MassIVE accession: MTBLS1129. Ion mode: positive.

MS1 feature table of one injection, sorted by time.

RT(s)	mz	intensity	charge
114	120.870	9.8e3	-
114	234.059	9.0e3	-
114	453.064	7.0e3	-
114	263.068	6.7e3	1
114	391.092	6.7e3	-
114	245.058	5.3e3	-
114	210.050	4.4e3	-
114	351.999	3.7e3	-
114	105.067	2.9e3	-
115	91.054	2.2e4	1
115	119.071	1.7e4	-
115	93.069	1.5e4	1
115	333.990	1.2e4	-
115	77.038	1.2e4	-
115	204.033	1.2e4	-
115	572.138	1.0e4	-
115	188.065	9.9e3	-
115	247.128	6.6e3	-
115	117.056	5.5e3	-
115	308.142	4.0e3	-
115	210.053	3.9e3	-
115	107.048	3.8e3	-
115	388.082	3.5e3	2
115	246.206	3.3e3	-
115	272.021	4.6e3	-
115	327.113	3.0e3	-
116	427.131	1.0e4	-
116	306.049	5.3e3	-
116	307.065	4.2e3	-
116	241.976	3.1e3	-
116	372.102	4.5e3	-
116	336.069	1.2e4	-
117	273.951	8.9e3	-
117	217.104	4.7e3	-
118	240.102	6.9e3	-
118	262.083	5.2e3	-
118	342.164	3.5e3	-
118	274.965	2.9e3	-
118	488.236	1.0e4	1
118	306.542	3.2e3	-
119	574.123	4.2e3	-
119	451.748	3.4e3	-
119	116.052	3.1e3	-
119	255.942	1.0e4	-
119	257.979	5.9e3	-
119	305.086	5.6e3	-
119	202.013	5.2e3	-
119	509.220	5.2e3	2
119	220.023	4.2e3	-
119	487.238	3.2e3	-
120	221.091	6.9e3	-
120	364.875	5.9e3	-
120	236.999	4.0e3	-
121	145.003	3.3e3	-
121	198.940	2.0e4	-
121	318.878	1.3e4	-
121	273.955	1.2e4	-
121	88.021	1.2e4	-
121	299.045	1.0e4	-
121	231.908	8.8e3	-
121	280.095	8.4e3	-
121	100.111	8.4e3	-
121	77.037	8.0e3	-
121	259.989	5.8e3	-
121	368.845	5.8e3	-
121	558.276	4.1e3	-
121	229.140	3.9e3	-
121	275.983	3.7e3	-
121	361.868	3.7e3	-
121	182.984	3.6e3	-
122	118.122	7.1e3	-
122	430.227	5.0e3	1
122	315.678	1.5e4	2
122	427.225	9.2e3	2
122	326.145	5.0e3	-
122	407.688	1.8e4	2
122	426.662	6.4e3	-
122	348.104	6.2e3	-
122	154.990	5.4e3	-
123	185.022	8.4e3	-
123	472.240	3.8e3	1
123	274.965	3.2e3	-
124	276.181	3.9e3	-
124	311.124	3.4e3	-
124	167.548	4.0e3	-
124	112.006	3.2e3	-
125	257.975	6.2e3	-
125	417.712	6.4e3	-
126	239.966	5.7e3	-
126	302.195	3.2e3	-
126	172.309	5.7e3	-
127	233.077	8.7e3	-
127	181.072	5.3e3	-
127	320.855	5.1e3	3
127	218.977	4.3e3	-
127	261.064	4.1e3	-
127	220.117	1.3e4	-
127	195.121	1.3e4	-
127	217.369	8.0e3	-
127	239.082	3.8e3	-
127	218.974	5.0e3	-
127	117.038	3.9e3	-
127	242.097	3.5e3	-
128	384.113	3.8e3	-
129	407.215	1.0e4	2
129	129.978	4.1e3	-
129	195.965	3.1e3	-
129	521.270	1.9e4	2
129	360.497	1.1e4	-
129	344.686	9.8e3	2
129	201.124	4.8e3	-
129	540.242	4.0e3	2
129	255.010	3.1e3	-
129	533.256	3.6e3	-
130	273.955	8.6e3	-
130	147.035	3.5e3	-
130	632.578	3.6e3	2
131	506.460	7.9e3	-
131	506.664	6.3e3	-
131	506.259	5.5e3	-
131	632.826	4.7e3	-
131	218.151	8.3e3	-
131	257.975	5.9e3	-
132	368.208	4.5e3	2
132	207.110	1.1e4	-
132	195.960	3.2e3	-
132	139.018	9.6e3	-
132	427.224	3.6e3	-
132	126.102	3.5e3	-
132	201.043	3.0e3	-
132	341.980	3.8e3	-
132	426.970	3.6e3	2
132	341.777	3.4e3	-
133	220.023	3.2e3	-
133	232.309	1.1e4	-
133	254.135	9.2e3	1
133	195.062	6.8e3	-
133	228.100	6.7e3	-
133	373.199	6.6e3	-
133	173.079	4.5e3	-
134	517.259	1.2e4	1
134	384.184	1.0e4	2
134	256.459	5.5e3	3
134	729.411	5.4e3	1
134	373.194	5.2e3	2
134	297.171	4.7e3	2
134	439.228	4.2e3	-
134	561.279	3.8e3	-
134	630.340	4.6e3	1
134	356.207	3.5e3	2
134	600.801	4.7e3	2
134	485.356	4.4e3	-
134	600.550	4.1e3	2
135	279.092	7.6e3	1
135	236.999	5.1e3	-
135	301.074	4.2e3	-
135	550.284	4.2e3	-
136	391.229	1.0e4	3
136	550.490	6.7e3	-
136	550.686	5.5e3	-
136	550.890	3.4e3	-
136	270.191	6.9e3	-
136	391.568	4.6e3	-
136	273.955	7.9e3	-
136	236.070	7.4e3	-
137	231.907	5.7e3	-
137	274.965	3.3e3	-
137	181.071	1.3e4	-
137	177.951	6.1e3	-
137	255.945	1.2e4	-
137	70.012	6.1e3	-
137	126.990	5.2e3	-
137	353.526	3.4e3	3
138	239.149	1.2e4	-
138	257.979	5.7e3	-
138	320.079	4.3e3	-
138	201.109	3.1e3	-
138	298.096	1.2e4	1
138	230.138	5.3e3	-
138	136.061	4.6e3	-
138	277.103	3.6e3	-
138	353.218	3.2e3	-
138	592.511	6.8e3	-
138	592.709	5.5e3	-
138	230.141	5.1e3	-
138	394.950	4.8e3	-
138	592.310	4.2e3	-
138	592.910	3.3e3	-
138	395.203	3.2e3	-
139	502.268	6.6e3	3
139	239.966	6.2e3	-
139	596.983	5.7e3	3
139	615.533	3.7e3	-
139	525.610	3.6e3	3
140	346.220	1.6e4	-
140	486.361	1.3e4	-
140	447.988	8.8e3	2
140	448.240	8.6e3	-
140	615.129	6.9e3	-
140	267.016	6.6e3	-
140	615.325	5.5e3	-
140	614.931	4.0e3	-
140	131.524	3.5e3	-
140	302.196	3.5e3	-
140	401.245	3.4e3	-
140	386.213	3.1e3	-
140	227.078	2.0e4	1
140	229.152	1.2e4	-
140	505.659	3.1e3	-
140	289.049	2.0e4	1
140	130.064	1.5e4	1
140	142.064	1.5e4	-
140	243.044	1.0e4	-
140	306.039	1.0e4	-
140	622.073	9.4e3	2
140	498.063	7.1e3	-
140	160.075	6.8e3	-
140	373.001	6.7e3	-
140	284.068	6.6e3	-
140	497.858	5.6e3	-
140	498.267	5.3e3	-
140	622.829	5.2e3	-
140	91.054	4.9e3	-
140	341.011	4.5e3	-
140	302.078	4.4e3	-
141	622.328	1.5e4	-
141	622.583	8.1e3	-
141	497.866	5.0e3	-
141	590.311	1.7e4	2
141	590.061	1.3e4	2
141	654.342	6.9e3	2
141	472.451	6.9e3	-
141	472.255	6.5e3	-
141	472.653	5.3e3	-
141	523.476	4.9e3	-
141	599.799	4.4e3	2
141	523.880	4.0e3	-
141	582.069	3.9e3	-
141	594.812	3.6e3	2
141	535.873	3.6e3	-
141	416.241	3.4e3	-
141	681.844	2.9e3	2
142	567.293	1.5e4	-
142	717.850	1.1e4	2
142	574.676	1.0e4	-
142	717.599	6.7e3	2
142	567.488	6.5e3	-
142	574.882	5.9e3	-
142	523.675	5.5e3	-
142	654.091	5.4e3	2
142	682.106	5.1e3	2
142	480.239	4.5e3	-
142	523.873	4.1e3	-
142	727.335	3.8e3	-
142	480.038	3.7e3	-
142	639.838	3.5e3	2
142	571.286	3.4e3	-
142	713.857	3.3e3	2
142	563.286	3.1e3	-
142	571.484	3.0e3	-
142	574.479	1.4e4	-
142	574.283	9.3e3	1
142	567.496	5.5e3	-
142	512.275	3.7e3	-
142	529.271	3.5e3	-
142	324.136	3.4e3	-
142	575.078	3.4e3	-
142	368.124	3.3e3	-
142	386.628	6.8e3	2
142	734.302	5.2e3	-
143	577.263	1.0e4	1
143	441.331	9.7e3	-
143	221.169	8.9e3	-
143	257.975	6.5e3	-
143	718.371	4.7e3	-
143	718.707	2.9e3	-
143	682.037	7.5e3	3
143	114.091	6.0e3	-
143	418.225	3.6e3	-
143	532.787	3.4e3	-
143	228.591	3.1e3	-
143	218.151	7.5e3	-
144	692.043	6.9e3	3
144	431.225	6.2e3	-
144	169.045	4.5e3	-
144	437.260	8.6e3	2
144	118.121	6.7e3	-
144	236.070	6.0e3	-
144	618.565	4.7e3	2
144	618.556	4.5e3	2
144	590.551	3.3e3	-
144	472.926	3.1e3	-
145	112.978	1.5e4	-
145	618.817	5.0e3	-
145	360.681	3.8e3	-
145	346.220	3.3e3	-
145	261.143	1.9e4	-
145	332.420	5.7e3	-
145	682.314	3.0e3	-
145	476.717	3.0e3	2
145	455.207	9.5e3	3
145	332.173	9.4e3	2
145	341.658	9.3e3	2
145	676.084	8.4e3	2
145	341.910	6.8e3	-
145	676.837	5.6e3	-
145	441.195	4.3e3	-
145	685.821	3.8e3	-
145	686.068	3.0e3	-
146	676.584	9.1e3	-
146	663.326	6.9e3	-
146	457.222	5.1e3	2
146	429.724	4.9e3	-
146	558.286	4.8e3	2
146	548.863	3.8e3	-
146	378.632	3.5e3	-
146	461.566	3.3e3	-
146	718.304	3.1e3	-
146	572.285	6.7e3	3
146	505.279	3.9e3	3
146	558.037	3.6e3	2
146	530.289	3.2e3	-
146	132.044	3.1e3	-
146	283.175	2.2e4	-
146	273.951	7.4e3	-
146	429.469	4.1e3	2
146	321.129	4.0e3	-
146	300.200	3.2e3	-
147	155.153	1.1e4	1
147	368.124	1.0e4	1
147	173.928	3.0e3	-
147	324.136	9.6e3	-
147	316.211	5.1e3	1
148	129.979	4.5e3	-
148	255.010	3.2e3	-
148	272.933	8.0e3	-
148	274.965	3.5e3	-
148	434.876	9.1e3	3
148	447.522	5.0e3	3
148	651.803	4.9e3	2
149	454.726	9.3e3	2
149	687.319	4.0e3	2
149	458.556	1.2e4	3
149	471.203	4.6e3	3
149	490.210	9.1e3	3
149	715.833	7.0e3	2
149	367.908	4.1e3	2
149	368.161	4.1e3	-
149	687.325	3.3e3	2
149	384.772	1.2e4	2
149	295.573	8.8e3	-
149	301.117	6.4e3	-
149	590.137	6.3e3	-
149	218.974	4.4e3	-
149	490.885	3.0e3	-
150	760.881	1.7e4	2
150	128.019	1.6e4	-
150	532.890	6.1e3	3
150	514.913	5.4e3	3
150	527.570	3.2e3	-
150	520.573	2.0e4	1
150	779.852	7.4e3	2
150	771.870	6.0e3	2
150	399.917	4.0e3	-
150	507.590	4.0e3	-
150	507.934	3.1e3	-
150	521.239	3.1e3	3
150	126.994	5.3e3	-
151	316.053	2.0e4	-
151	198.940	2.0e4	-
151	188.917	1.2e4	-
151	280.098	1.0e4	-
151	231.908	9.3e3	-
151	88.021	8.8e3	-
151	151.034	8.3e3	-
151	100.111	7.4e3	-
151	120.080	6.9e3	-
151	77.038	6.6e3	-
151	229.139	3.6e3	-
151	216.949	3.2e3	-
151	167.012	1.7e4	-
151	255.942	1.5e4	-
151	585.371	1.2e4	1
151	298.040	5.9e3	-
151	236.070	4.7e3	-
152	393.176	1.7e4	-
152	776.358	5.7e3	2
152	488.283	5.5e3	1
152	388.934	5.5e3	-
152	393.433	5.1e3	-
152	617.328	4.9e3	1
152	530.894	4.7e3	3
152	176.554	4.5e3	-
152	548.527	4.0e3	-
152	535.880	1.2e4	3
152	517.773	1.2e4	-
152	517.907	1.1e4	1
152	402.162	9.2e3	-
152	784.343	9.2e3	2
152	402.414	7.9e3	-
